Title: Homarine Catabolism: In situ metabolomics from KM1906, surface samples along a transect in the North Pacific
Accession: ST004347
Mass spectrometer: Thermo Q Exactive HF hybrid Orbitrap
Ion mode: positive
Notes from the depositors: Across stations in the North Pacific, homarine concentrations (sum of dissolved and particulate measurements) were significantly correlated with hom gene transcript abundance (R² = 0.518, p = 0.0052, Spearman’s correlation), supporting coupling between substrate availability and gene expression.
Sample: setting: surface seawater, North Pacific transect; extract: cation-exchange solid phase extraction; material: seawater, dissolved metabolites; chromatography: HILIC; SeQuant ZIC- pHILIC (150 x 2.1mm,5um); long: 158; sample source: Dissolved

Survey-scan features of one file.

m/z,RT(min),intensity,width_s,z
98.091,5.49,8.6e4,12,-
135.097,5.52,1.5e5,10,-
339.345,5.56,1.5e5,431,-
135.097,5.61,1.4e5,21,-
97.084,5.65,3.6e5,10,-
61.040,5.65,3.1e5,6,-
142.077,5.67,2.3e6,38,1
199.127,5.67,1.5e5,35,-
132.102,5.68,3.0e5,77,-
138.055,5.72,2.5e5,32,-
141.074,5.73,4.9e7,35,-
142.080,5.73,1.4e7,36,1
140.068,5.73,1.9e5,34,-
98.091,5.73,1.2e5,23,-
92.037,5.82,8.4e5,417,-
130.159,5.84,2.2e5,65,-
61.040,5.87,9.3e5,23,1
72.081,5.88,7.3e5,169,1
95.061,5.88,2.0e5,34,-
80.050,5.88,1.3e5,34,-
112.062,5.90,3.4e5,11,-
207.124,5.90,3.2e5,528,-
100.076,5.90,2.5e5,149,-
119.069,5.90,1.6e5,250,-
324.077,5.90,1.3e5,36,-
128.954,5.92,2.2e5,31,-
97.077,5.92,9.8e4,119,-
277.199,5.93,1.2e5,507,1
125.071,5.98,2.2e5,74,-
115.123,5.99,4.0e5,196,-
157.134,5.99,2.9e5,97,-
114.111,6.04,1.4e5,109,-
128.131,6.04,1.0e5,35,-
139.123,6.09,5.7e5,178,-
128.954,6.09,2.0e5,5,-
174.137,6.12,1.7e5,36,-
128.954,6.28,2.5e5,10,-
89.108,6.38,1.8e5,29,-
130.159,6.40,2.1e5,25,-
247.167,6.48,1.2e6,330,1
124.087,6.48,7.0e5,97,-
116.107,6.49,2.4e5,131,-
141.113,6.49,9.0e4,78,-
128.954,6.54,2.9e5,23,-
125.071,6.68,2.5e5,36,-
132.102,6.70,2.7e5,22,-
70.066,6.71,4.4e5,282,-
112.062,6.71,3.0e5,13,-
100.076,6.71,2.2e5,70,1
99.056,6.73,1.3e5,34,-
76.076,6.76,2.1e5,11,-
132.102,6.79,2.8e5,7,-
287.007,6.85,1.3e5,25,1
245.981,6.91,1.4e5,25,-
132.102,6.93,2.9e5,9,-
225.207,6.93,1.4e5,138,-
127.073,6.93,9.5e4,42,-
76.076,6.97,3.4e5,18,-
125.071,7.04,2.2e5,152,-
167.154,7.05,1.4e5,181,-
233.090,7.05,9.9e4,19,-
117.049,7.07,4.4e6,23,1
70.066,7.07,3.7e5,49,-
119.090,7.10,1.0e5,6,-
116.052,7.11,1.1e5,20,-
139.030,7.16,1.4e5,23,-
87.092,7.17,2.5e5,87,-
292.014,7.17,8.8e4,447,-
89.108,7.19,2.1e5,104,-
106.087,7.28,1.3e5,147,-
64.017,7.32,1.6e5,22,-
98.097,7.32,1.2e5,52,-
86.061,7.34,2.1e5,109,-
118.066,7.36,1.7e6,16,-
171.113,7.36,9.4e5,222,1
180.008,7.36,8.8e5,22,-
194.085,7.36,2.6e5,247,-
118.420,7.36,8.6e4,10,-
181.011,7.37,5.1e7,22,1
124.087,7.37,6.2e5,215,-
141.114,7.39,1.3e5,104,-
119.992,7.39,9.5e4,25,-
97.084,7.40,2.1e5,14,-
176.139,7.48,2.3e5,20,-
119.084,7.49,3.9e5,21,1
123.097,7.51,3.4e5,19,-
130.159,7.51,2.1e5,130,-
105.074,7.51,1.3e5,86,-
87.094,7.51,1.0e5,22,-
118.087,7.53,1.1e8,22,1
124.100,7.53,1.1e7,22,-
100.113,7.53,1.6e5,492,-
146.980,7.53,1.5e5,113,-
139.018,7.54,1.3e5,38,-
123.103,7.56,1.3e5,12,-
117.754,7.56,1.2e5,8,-
118.421,7.56,1.1e5,8,-
112.062,7.56,1.0e5,12,-
133.099,7.57,2.8e5,19,-
96.081,7.59,3.2e5,30,-
75.100,7.59,2.3e5,127,-
88.076,7.68,5.7e5,271,-
139.143,7.70,1.4e5,13,-
128.071,7.76,8.8e4,4,-
100.076,7.80,2.2e5,171,-
146.081,7.80,1.1e5,20,-
70.066,7.82,2.7e5,6,1
140.035,7.82,1.5e5,6,-
128.071,7.82,9.3e4,8,-
139.143,7.83,1.5e5,11,-
140.034,7.88,1.8e5,13,1
70.066,7.95,2.2e5,8,-
208.116,7.99,1.3e5,21,-
138.055,8.01,1.2e5,25,-
191.090,8.01,1.2e5,21,1
96.081,8.17,2.4e5,10,-
190.050,8.20,9.6e4,23,-
124.898,8.28,1.7e5,6,-
87.092,8.36,1.6e5,54,-
190.108,8.37,5.1e5,188,-
96.081,8.37,2.4e5,15,-
121.032,8.37,1.1e5,5,-
124.898,8.39,2.3e5,20,-
126.896,8.39,2.3e5,22,-
155.054,8.47,2.5e6,20,1
200.112,8.47,1.4e5,19,-
104.071,8.53,3.3e6,248,1
122.081,8.53,1.9e6,19,1
177.036,8.53,3.9e5,23,-
139.050,8.53,9.2e4,27,-
121.032,8.59,4.1e5,20,-
86.061,8.68,2.3e5,57,-
96.081,8.70,2.1e5,14,-
116.107,8.70,1.4e5,199,-
106.087,8.73,1.4e5,19,-
126.137,8.75,7.0e5,18,1
102.128,8.75,1.5e5,128,-
80.132,8.76,2.1e5,18,-
62.982,8.79,1.9e5,46,-
86.061,8.82,2.2e5,5,1
106.087,8.85,2.0e5,22,-
278.903,8.85,1.2e5,40,-
234.077,8.89,6.5e5,223,-
128.954,8.89,5.5e5,42,-
180.984,8.90,1.7e5,16,-
130.159,8.90,1.5e5,36,-
154.050,8.90,1.1e5,19,-
183.965,9.04,1.2e5,20,-
138.974,9.07,5.2e5,19,-
96.081,9.07,1.8e5,7,-
95.025,9.09,1.8e5,19,-
86.061,9.12,2.2e5,68,-
113.035,9.13,1.4e5,18,-
194.118,9.15,5.5e5,21,1
121.102,9.17,2.3e5,17,-
123.115,9.18,3.9e6,17,1
122.109,9.18,9.0e5,17,-
116.071,9.18,2.9e5,18,1
96.081,9.18,1.7e5,21,-
77.110,9.21,2.4e5,17,1
61.040,9.21,1.9e5,12,-
82.946,9.27,1.4e5,13,-
87.092,9.29,1.3e5,163,-
292.036,9.29,1.1e5,34,-
212.095,9.32,3.9e6,247,1
115.123,9.32,2.0e5,32,-
72.081,9.40,3.0e5,36,-
112.062,9.40,2.0e5,13,-
95.061,9.40,1.2e5,25,-
119.069,9.46,1.7e5,149,-
82.946,9.46,1.6e5,18,-
125.071,9.46,1.3e5,11,1
80.948,9.51,4.5e5,30,-
75.100,9.51,2.2e5,40,-
96.081,9.56,1.6e5,21,-
125.071,9.56,1.3e5,80,-
140.959,9.56,8.8e4,37,-
132.102,9.59,2.8e5,19,-
89.035,9.62,1.2e5,17,-
64.017,9.70,2.5e5,20,-
135.048,9.83,3.5e6,16,1
146.980,9.86,9.6e4,252,-
169.072,9.88,9.9e5,16,-
191.054,9.88,4.0e5,15,1
213.036,9.88,1.1e5,14,-
102.128,9.89,1.4e5,106,-
152.046,9.94,9.2e4,15,-
72.081,9.95,2.8e5,47,-
144.982,9.95,2.1e5,335,-
129.066,9.97,1.1e5,16,-
61.040,10.05,1.9e5,47,-
86.061,10.11,2.0e5,79,-
275.991,10.13,2.4e5,17,-
96.081,10.22,1.4e5,28,-
204.053,10.22,1.2e5,65,-
139.123,10.33,1.8e5,76,-
62.982,10.60,2.5e5,74,-
111.092,10.72,2.1e5,28,-
75.100,10.74,1.7e5,9,-
72.081,10.79,2.4e5,21,-
